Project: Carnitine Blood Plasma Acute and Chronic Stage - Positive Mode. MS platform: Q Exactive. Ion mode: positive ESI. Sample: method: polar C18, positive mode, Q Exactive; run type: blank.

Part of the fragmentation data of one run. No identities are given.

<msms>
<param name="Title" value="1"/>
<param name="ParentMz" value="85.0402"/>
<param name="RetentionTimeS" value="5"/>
<mzs>57.0343 57.0706 65.0392 67.0549 85.0401</mzs>
<intensities>0.328 0.182 0.069 0.421 1.000</intensities>
</msms>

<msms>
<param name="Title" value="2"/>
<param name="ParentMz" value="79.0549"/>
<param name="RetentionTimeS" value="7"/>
<mzs>51.0238 51.8570 52.0190 53.0394 71.4792 73.1743 74.5933 77.0392 79.0548</mzs>
<intensities>0.033 0.013 0.018 0.317 0.023 0.013 0.013 0.073 1.000</intensities>
</msms>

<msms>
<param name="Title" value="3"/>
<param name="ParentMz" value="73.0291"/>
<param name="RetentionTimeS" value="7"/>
<mzs>53.0394 55.0187 55.0550 58.0420 73.0290</mzs>
<intensities>0.053 0.044 1.000 0.044 0.811</intensities>
</msms>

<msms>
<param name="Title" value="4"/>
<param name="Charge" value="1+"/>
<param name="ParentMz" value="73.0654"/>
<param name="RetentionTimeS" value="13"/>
<mzs>53.0393 55.0550 55.9351 56.0502 56.0583 58.0615 71.0296 73.0654</mzs>
<intensities>0.034 1.000 0.605 0.250 0.120 0.032 0.457 0.361</intensities>
</msms>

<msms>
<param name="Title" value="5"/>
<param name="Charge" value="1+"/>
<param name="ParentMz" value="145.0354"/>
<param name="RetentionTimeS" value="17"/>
<mzs>59.9412 60.9872 62.9297 78.9976 84.9602 97.0080 99.0444 103.9559 104.0088 121.9664 122.0194 140.0296</mzs>
<intensities>0.036 0.034 0.099 0.068 0.050 0.124 0.056 0.036 0.039 0.253 1.000 0.034</intensities>
</msms>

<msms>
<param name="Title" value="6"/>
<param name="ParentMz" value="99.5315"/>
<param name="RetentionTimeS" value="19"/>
<mzs>55.0186 55.0550 56.0503 56.9655 57.9355 72.9377 74.9383 78.9995 83.0132 87.0045 88.0047 97.0099</mzs>
<intensities>0.030 0.034 0.032 0.069 0.046 0.037 0.031 0.034 0.067 0.057 1.000 0.442</intensities>
</msms>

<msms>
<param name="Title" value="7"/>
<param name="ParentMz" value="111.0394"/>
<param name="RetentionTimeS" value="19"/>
<mzs>78.9995 87.0046 88.0047 97.0099 106.0149</mzs>
<intensities>0.038 0.052 1.000 0.558 0.036</intensities>
</msms>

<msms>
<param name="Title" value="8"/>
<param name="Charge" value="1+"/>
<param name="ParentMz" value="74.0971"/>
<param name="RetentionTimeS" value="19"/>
<mzs>56.0502 57.0342 57.0706 74.0970</mzs>
<intensities>0.264 0.096 0.038 1.000</intensities>
</msms>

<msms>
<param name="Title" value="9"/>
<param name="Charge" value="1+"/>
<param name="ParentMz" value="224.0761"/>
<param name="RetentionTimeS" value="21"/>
<mzs>80.9455 98.9558 113.9639 114.9483 116.9663 130.9819 132.9590 137.9641 141.9587 142.9818 144.9610 144.9974 155.9747 156.9974 171.0130 172.9922 173.0287 177.9563 199.0444 200.9724 201.0239 201.0600</mzs>
<intensities>0.125 0.081 0.139 0.076 0.692 0.078 0.090 0.089 0.082 1.000 0.252 0.241 0.301 0.073 0.422 0.114 0.070 0.151 0.447 0.227 0.211 0.969</intensities>
</msms>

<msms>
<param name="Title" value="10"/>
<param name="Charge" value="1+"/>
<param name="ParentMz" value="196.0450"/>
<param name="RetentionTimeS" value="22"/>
<mzs>51.9408 72.9377 73.0291 80.9456 83.9303 85.9459 90.9481 98.9559 102.9485 113.9639 116.9664 119.9512 125.9643 131.9512 131.9743 140.9514 142.9818 144.9974 149.9615 171.0130 172.9780 173.0287</mzs>
<intensities>0.086 0.190 0.068 0.160 0.052 0.060 0.059 0.068 0.052 0.369 0.488 0.064 0.082 0.093 0.203 0.051 1.000 0.121 0.153 0.661 0.115 0.757</intensities>
</msms>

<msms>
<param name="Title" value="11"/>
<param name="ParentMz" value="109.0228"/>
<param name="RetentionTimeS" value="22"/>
<mzs>67.0548 70.9426 74.9980 77.0016 81.0705 86.0068 95.0120</mzs>
<intensities>0.067 0.035 0.057 0.129 0.033 1.000 0.127</intensities>
</msms>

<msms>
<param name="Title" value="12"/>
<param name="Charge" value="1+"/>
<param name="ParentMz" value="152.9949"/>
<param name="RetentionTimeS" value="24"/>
<mzs>70.9424 70.9584 78.9976 88.9528 88.9687 97.0080 111.9686 125.0028 125.0390 129.9790</mzs>
<intensities>0.817 0.120 0.155 0.283 0.042 0.734 1.000 0.047 0.080 0.326</intensities>
</msms>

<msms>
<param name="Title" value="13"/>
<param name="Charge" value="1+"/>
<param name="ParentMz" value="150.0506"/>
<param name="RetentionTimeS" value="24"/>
<mzs>60.9871 78.9975 80.9931 90.9036 97.0080 99.0036 104.0088 122.0194 125.0189 127.0346 150.0503</mzs>
<intensities>0.037 0.079 0.060 0.052 0.179 0.854 0.044 1.000 0.053 0.038 0.062</intensities>
</msms>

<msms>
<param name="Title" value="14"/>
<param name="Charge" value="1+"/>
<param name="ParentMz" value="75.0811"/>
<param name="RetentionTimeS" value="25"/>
<mzs>53.6618 56.9656 57.0455 57.0536 58.0295 70.6240 70.6272 72.0218 75.0810</mzs>
<intensities>0.063 0.345 0.462 0.402 1.000 0.094 0.107 0.062 0.159</intensities>
</msms>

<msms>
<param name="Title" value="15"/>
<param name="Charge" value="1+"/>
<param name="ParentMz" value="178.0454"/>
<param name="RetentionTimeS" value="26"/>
<mzs>55.9351 56.9429 72.9376 84.9602 89.9641 90.9035 90.9481 97.0080 99.0036 113.9639 115.9795 119.0490 122.0193 126.9984 131.9743 132.0031 133.9899 141.9586 149.9404 149.9848 150.0141 159.9691</mzs>
<intensities>0.046 0.059 0.095 0.047 0.064 0.044 0.097 0.058 0.554 0.140 0.242 0.056 0.159 0.085 1.000 0.053 0.057 0.051 0.049 0.269 0.143 0.162</intensities>
</msms>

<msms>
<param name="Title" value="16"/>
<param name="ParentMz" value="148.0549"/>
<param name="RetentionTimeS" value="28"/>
<mzs>60.9872 78.9975 88.9532 97.0080 102.0134 120.0237 120.9649 123.0233 125.0391 138.0342 148.0551</mzs>
<intensities>0.066 0.257 0.066 1.000 0.061 0.456 0.072 0.086 0.069 0.283 0.133</intensities>
</msms>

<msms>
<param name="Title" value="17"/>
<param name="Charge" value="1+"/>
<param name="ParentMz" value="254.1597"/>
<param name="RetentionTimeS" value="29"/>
<mzs>55.9351 70.9586 72.9378 73.0290 84.9601 87.0445 90.9768 131.0703 151.0966 174.9855 180.8882 196.9322 197.8911 198.9286 203.0160 213.0383 215.9023 224.9273 226.9228 230.9181 231.0306 235.8693</mzs>
<intensities>0.189 0.060 0.125 0.045 0.085 0.768 0.083 0.080 0.049 0.180 0.183 0.056 0.222 0.156 0.047 0.051 0.077 0.413 1.000 0.155 0.326 0.048</intensities>
</msms>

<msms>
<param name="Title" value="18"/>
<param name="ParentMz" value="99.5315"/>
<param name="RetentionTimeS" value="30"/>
<mzs>55.0185 55.0549 56.0501 56.9655 57.9355 60.0450 72.0449 72.9377 74.9380 77.0134 78.9992 82.0656 83.0132 83.0243 87.0046 88.0047 97.0099</mzs>
<intensities>0.040 0.034 0.049 0.084 0.036 0.047 0.039 0.054 0.031 0.051 0.034 0.034 0.126 0.033 0.067 1.000 0.536</intensities>
</msms>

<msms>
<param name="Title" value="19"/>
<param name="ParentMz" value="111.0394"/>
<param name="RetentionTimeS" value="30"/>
<mzs>78.9993 87.0045 88.0047 97.0099 106.0150</mzs>
<intensities>0.031 0.040 1.000 0.567 0.030</intensities>
</msms>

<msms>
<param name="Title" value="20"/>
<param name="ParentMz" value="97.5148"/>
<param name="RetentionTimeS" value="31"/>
<mzs>55.0550 55.9352 56.9430 56.9655 69.0453 70.0658 70.9424 71.9408 72.9377 74.9982 77.0017 86.0069 88.9530 90.9482 95.0121</mzs>
<intensities>0.032 0.036 0.101 1.000 0.038 0.112 0.060 0.033 0.136 0.064 0.075 0.549 0.032 0.036 0.060</intensities>
</msms>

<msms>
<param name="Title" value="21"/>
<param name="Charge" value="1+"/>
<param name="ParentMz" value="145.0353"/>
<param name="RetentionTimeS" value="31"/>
<mzs>60.9871 62.9297 71.0498 78.9976 84.9601 97.0080 99.0444 103.9559 104.0089 121.9663 122.0193</mzs>
<intensities>0.033 0.173 0.034 0.064 0.101 0.114 0.102 0.062 0.037 0.489 1.000</intensities>
</msms>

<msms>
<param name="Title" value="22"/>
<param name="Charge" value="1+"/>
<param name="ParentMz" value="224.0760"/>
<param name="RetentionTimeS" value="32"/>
<mzs>80.9455 98.9559 113.9639 114.9484 116.9663 130.9818 132.9592 137.9640 142.9818 144.9610 144.9974 155.9747 156.9826 156.9974 171.0130 172.9924 173.0288 177.9562 199.0444 200.9724 201.0238 201.0600</mzs>
<intensities>0.135 0.076 0.069 0.061 0.741 0.076 0.068 0.064 0.988 0.259 0.245 0.231 0.056 0.073 0.426 0.123 0.063 0.126 0.436 0.189 0.225 1.000</intensities>
</msms>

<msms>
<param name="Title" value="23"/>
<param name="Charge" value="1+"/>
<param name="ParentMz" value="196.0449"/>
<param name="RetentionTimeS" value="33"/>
<mzs>51.9407 72.9377 73.0290 80.9456 98.9558 113.9639 116.9664 119.9511 125.9644 131.9513 131.9743 140.9513 142.9819 144.9611 144.9973 149.9615 154.9664 171.0131 172.9534 172.9783 173.0287 196.0447</mzs>
<intensities>0.043 0.080 0.066 0.158 0.075 0.170 0.480 0.034 0.044 0.064 0.093 0.032 1.000 0.052 0.105 0.082 0.034 0.593 0.037 0.067 0.739 0.049</intensities>
</msms>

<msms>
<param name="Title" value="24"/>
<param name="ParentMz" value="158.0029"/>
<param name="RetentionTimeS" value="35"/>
<mzs>54.9476 70.9424 78.9975 88.9528 97.0080 106.9922 111.9685 112.0759 125.0026 129.9789</mzs>
<intensities>0.050 0.097 0.246 0.051 0.680 0.644 0.314 0.034 1.000 0.101</intensities>
</msms>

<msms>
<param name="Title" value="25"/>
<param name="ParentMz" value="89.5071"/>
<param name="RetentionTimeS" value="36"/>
<mzs>55.9351 72.9377 77.9993 87.0045</mzs>
<intensities>0.049 0.287 0.155 1.000</intensities>
</msms>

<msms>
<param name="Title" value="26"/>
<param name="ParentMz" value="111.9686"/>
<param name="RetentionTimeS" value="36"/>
<mzs>70.9424 70.9585 79.9970 84.0812 88.0047 88.9528 89.0024 97.0099 98.0076 111.9686</mzs>
<intensities>0.475 0.066 0.033 0.032 0.085 0.185 1.000 0.053 0.569 0.071</intensities>
</msms>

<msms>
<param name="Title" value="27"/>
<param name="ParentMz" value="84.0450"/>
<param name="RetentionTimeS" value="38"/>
<mzs>56.0502 84.0449</mzs>
<intensities>0.204 1.000</intensities>
</msms>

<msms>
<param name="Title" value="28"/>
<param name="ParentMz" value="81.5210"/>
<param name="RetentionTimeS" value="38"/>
<mzs>56.9655 79.0185 79.0548</mzs>
<intensities>1.000 0.032 0.074</intensities>
</msms>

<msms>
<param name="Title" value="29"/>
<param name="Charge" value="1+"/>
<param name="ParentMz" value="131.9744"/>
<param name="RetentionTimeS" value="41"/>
<mzs>72.9376 78.9976 80.9933 86.0969 90.9036 97.0080 99.0036 104.0087 122.0194</mzs>
<intensities>0.040 0.058 0.048 0.142 0.202 0.116 0.541 0.037 1.000</intensities>
</msms>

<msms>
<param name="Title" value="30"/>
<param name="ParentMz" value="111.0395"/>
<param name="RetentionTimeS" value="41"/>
<mzs>87.0046 88.0047 97.0099</mzs>
<intensities>0.078 1.000 0.563</intensities>
</msms>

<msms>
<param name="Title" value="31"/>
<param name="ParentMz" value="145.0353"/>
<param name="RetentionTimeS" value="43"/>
<mzs>62.9297 78.9976 84.9602 97.0080 99.0445 104.0088 121.9663 122.0194</mzs>
<intensities>0.094 0.056 0.052 0.126 0.065 0.034 0.257 1.000</intensities>
</msms>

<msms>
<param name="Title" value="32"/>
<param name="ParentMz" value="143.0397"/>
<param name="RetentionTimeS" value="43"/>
<mzs>55.0549 55.9350 56.9430 57.9434 60.9872 72.9377 73.9382 78.9976 84.9602 90.9481 91.9486 97.0080 97.0650 102.0132 113.9640 114.9657 118.9677 120.0238 125.0233 131.9753 132.9763 138.0343</mzs>
<intensities>0.047 0.037 0.346 0.199 0.042 0.410 0.227 0.146 0.053 0.228 0.136 0.367 0.040 0.118 0.262 0.496 0.158 1.000 0.037 0.060 0.178 0.106</intensities>
</msms>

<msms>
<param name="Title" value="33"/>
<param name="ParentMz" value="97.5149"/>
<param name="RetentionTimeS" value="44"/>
<mzs>55.9351 56.9430 56.9655 69.0454 70.0657 70.9425 72.9378 74.9982 77.0015 86.0069 88.9528 95.0121</mzs>
<intensities>0.036 0.076 1.000 0.045 0.070 0.062 0.072 0.049 0.076 0.457 0.045 0.077</intensities>
</msms>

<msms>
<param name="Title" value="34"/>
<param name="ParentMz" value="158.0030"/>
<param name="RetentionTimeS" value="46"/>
<mzs>54.9476 70.9424 78.9976 88.9528 97.0080 106.9922 111.9686 125.0026 129.9790</mzs>
<intensities>0.038 0.065 0.242 0.042 0.659 0.642 0.230 1.000 0.079</intensities>
</msms>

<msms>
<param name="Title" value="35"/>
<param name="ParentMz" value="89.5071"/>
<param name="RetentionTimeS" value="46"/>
<mzs>55.9351 72.9377 77.9993 87.0045</mzs>
<intensities>0.048 0.272 0.145 1.000</intensities>
</msms>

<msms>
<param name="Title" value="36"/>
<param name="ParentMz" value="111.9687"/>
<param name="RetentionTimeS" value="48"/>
<mzs>70.9424 84.0813 88.0047 88.9528 89.0024 97.0100 98.0076 107.0128 111.9685</mzs>
<intensities>0.579 0.037 0.090 0.207 1.000 0.059 0.623 0.032 0.083</intensities>
</msms>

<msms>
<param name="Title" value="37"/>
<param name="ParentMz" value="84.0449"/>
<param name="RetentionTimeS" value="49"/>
<mzs>56.0502 84.0449</mzs>
<intensities>0.193 1.000</intensities>
</msms>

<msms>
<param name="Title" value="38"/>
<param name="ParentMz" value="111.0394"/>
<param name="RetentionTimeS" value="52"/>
<mzs>78.9992 87.0045 88.0047 97.0099 106.0149</mzs>
<intensities>0.034 0.061 1.000 0.585 0.036</intensities>
</msms>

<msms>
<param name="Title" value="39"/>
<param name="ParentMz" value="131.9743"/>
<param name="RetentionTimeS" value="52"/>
<mzs>60.9871 72.9377 78.9976 80.9932 86.0969 90.9037 97.0079 99.0036 104.0090 122.0194</mzs>
<intensities>0.036 0.033 0.054 0.047 0.119 0.173 0.125 0.513 0.032 1.000</intensities>
</msms>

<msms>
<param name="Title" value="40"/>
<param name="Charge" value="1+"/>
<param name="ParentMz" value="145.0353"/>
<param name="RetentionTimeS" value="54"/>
<mzs>60.9872 62.9297 78.9976 84.9602 97.0080 99.0445 104.0088 121.9664 122.0194</mzs>
<intensities>0.031 0.063 0.066 0.059 0.112 0.059 0.035 0.182 1.000</intensities>
</msms>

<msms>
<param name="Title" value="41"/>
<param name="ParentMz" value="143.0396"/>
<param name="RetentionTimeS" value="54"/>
<mzs>55.0550 55.9350 56.9429 57.9434 60.9870 69.0340 72.9377 73.9381 78.9976 84.9601 90.9481 91.9485 97.0080 97.0651 102.0134 113.9640 114.9661 118.9676 120.0238 131.9749 132.9763 138.0343</mzs>
<intensities>0.042 0.038 0.265 0.170 0.061 0.039 0.349 0.203 0.134 0.044 0.181 0.116 0.343 0.046 0.104 0.233 0.385 0.154 1.000 0.055 0.146 0.094</intensities>
</msms>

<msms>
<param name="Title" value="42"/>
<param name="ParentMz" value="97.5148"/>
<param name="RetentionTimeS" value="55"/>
<mzs>56.9430 56.9655 69.0454 70.0658 70.9423 72.9378 74.9981 77.0016 86.0068 88.9526 95.0121</mzs>
<intensities>0.069 1.000 0.048 0.077 0.060 0.083 0.046 0.068 0.467 0.040 0.057</intensities>
</msms>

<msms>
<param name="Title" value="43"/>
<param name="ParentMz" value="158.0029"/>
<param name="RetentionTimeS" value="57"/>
<mzs>54.9476 70.9424 78.9976 88.9527 97.0080 106.9922 111.9685 112.0759 125.0026 129.9790</mzs>
<intensities>0.041 0.064 0.233 0.040 0.667 0.662 0.210 0.034 1.000 0.076</intensities>
</msms>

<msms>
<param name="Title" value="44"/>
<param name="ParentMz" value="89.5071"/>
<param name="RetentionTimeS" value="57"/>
<mzs>55.9351 72.9377 77.9993 87.0045</mzs>
<intensities>0.047 0.291 0.155 1.000</intensities>
</msms>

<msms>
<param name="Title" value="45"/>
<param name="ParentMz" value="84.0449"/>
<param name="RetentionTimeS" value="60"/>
<mzs>56.0502 84.0449</mzs>
<intensities>0.201 1.000</intensities>
</msms>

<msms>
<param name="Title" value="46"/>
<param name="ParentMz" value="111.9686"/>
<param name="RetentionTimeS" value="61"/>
<mzs>70.9424 84.0812 88.0046 88.9528 89.0023 97.0098 98.0076 107.0127 111.9685</mzs>
<intensities>0.528 0.036 0.088 0.209 1.000 0.048 0.581 0.038 0.069</intensities>
</msms>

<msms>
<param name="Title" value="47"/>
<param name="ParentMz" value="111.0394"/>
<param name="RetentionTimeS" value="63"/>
<mzs>87.0045 88.0047 97.0099 106.0150</mzs>
<intensities>0.070 1.000 0.572 0.038</intensities>
</msms>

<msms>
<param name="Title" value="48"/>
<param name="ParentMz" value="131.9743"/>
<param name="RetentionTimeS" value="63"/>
<mzs>78.9975 80.9931 86.0969 90.9036 97.0080 99.0036 104.0090 122.0193</mzs>
<intensities>0.057 0.048 0.098 0.161 0.128 0.572 0.040 1.000</intensities>
</msms>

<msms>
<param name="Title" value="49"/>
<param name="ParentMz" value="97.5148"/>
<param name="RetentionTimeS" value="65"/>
<mzs>56.9430 56.9655 69.0454 70.0657 70.9424 72.9377 74.9982 77.0017 86.0068 95.0120</mzs>
<intensities>0.058 1.000 0.037 0.066 0.050 0.062 0.050 0.076 0.483 0.054</intensities>
</msms>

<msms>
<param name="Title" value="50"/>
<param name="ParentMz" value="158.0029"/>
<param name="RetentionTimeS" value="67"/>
<mzs>54.9476 70.9424 78.9975 88.9528 97.0079 106.9922 111.9685 125.0026 129.9788</mzs>
<intensities>0.033 0.062 0.234 0.036 0.664 0.674 0.182 1.000 0.061</intensities>
</msms>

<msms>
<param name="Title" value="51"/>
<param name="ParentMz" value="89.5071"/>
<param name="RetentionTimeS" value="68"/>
<mzs>55.9351 72.9376 77.9992 87.0044</mzs>
<intensities>0.042 0.275 0.141 1.000</intensities>
</msms>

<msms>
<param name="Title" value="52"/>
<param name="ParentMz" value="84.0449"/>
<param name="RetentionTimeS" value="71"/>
<mzs>56.0502 72.0283 84.0449</mzs>
<intensities>0.202 0.007 1.000</intensities>
</msms>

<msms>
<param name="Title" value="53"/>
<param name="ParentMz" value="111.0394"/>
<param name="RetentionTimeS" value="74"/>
<mzs>56.9655 78.9993 87.0044 88.0046 97.0098 106.0151</mzs>
<intensities>0.030 0.034 0.056 1.000 0.601 0.030</intensities>
</msms>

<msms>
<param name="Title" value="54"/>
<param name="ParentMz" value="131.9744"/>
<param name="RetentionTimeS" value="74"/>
<mzs>78.9976 80.9931 86.0969 90.9036 97.0079 99.0036 104.0088 122.0194</mzs>
<intensities>0.055 0.054 0.126 0.143 0.136 0.575 0.033 1.000</intensities>
</msms>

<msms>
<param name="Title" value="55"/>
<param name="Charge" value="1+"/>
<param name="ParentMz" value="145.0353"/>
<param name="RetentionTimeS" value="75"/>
<mzs>60.9872 62.9297 78.9976 84.9602 97.0079 99.0444 104.0088 121.9663 122.0193</mzs>
<intensities>0.031 0.043 0.059 0.049 0.101 0.072 0.039 0.113 1.000</intensities>
</msms>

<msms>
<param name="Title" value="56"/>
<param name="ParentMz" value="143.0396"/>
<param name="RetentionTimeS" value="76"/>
<mzs>55.0549 56.9430 57.9433 60.9871 69.0339 72.9377 73.9381 78.9975 84.9602 90.9482 91.9485 97.0080 97.0649 102.0133 113.9639 114.9658 118.9677 120.0238 125.0232 131.9747 132.9762 138.0339</mzs>
<intensities>0.050 0.207 0.112 0.058 0.033 0.275 0.162 0.115 0.032 0.134 0.077 0.351 0.036 0.112 0.160 0.325 0.106 1.000 0.035 0.054 0.128 0.056</intensities>
</msms>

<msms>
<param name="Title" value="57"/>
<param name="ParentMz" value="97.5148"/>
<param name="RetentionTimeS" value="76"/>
<mzs>56.9430 56.9655 69.0455 70.0657 70.9423 72.9377 74.9981 77.0015 86.0068 95.0122</mzs>
<intensities>0.045 1.000 0.034 0.077 0.046 0.052 0.048 0.044 0.390 0.039</intensities>
</msms>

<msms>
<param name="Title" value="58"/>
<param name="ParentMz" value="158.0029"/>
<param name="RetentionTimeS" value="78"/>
<mzs>70.9424 78.9976 88.9528 97.0080 106.9922 111.9686 125.0026 129.9789</mzs>
<intensities>0.048 0.238 0.031 0.665 0.663 0.160 1.000 0.048</intensities>
</msms>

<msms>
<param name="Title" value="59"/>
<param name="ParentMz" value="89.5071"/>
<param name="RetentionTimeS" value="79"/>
<mzs>55.9351 72.9377 77.9992 87.0045</mzs>
<intensities>0.045 0.267 0.142 1.000</intensities>
</msms>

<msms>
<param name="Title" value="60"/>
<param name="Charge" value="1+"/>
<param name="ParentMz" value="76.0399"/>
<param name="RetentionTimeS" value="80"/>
<mzs>58.0295 58.0658 76.0399</mzs>
<intensities>0.313 0.109 1.000</intensities>
</msms>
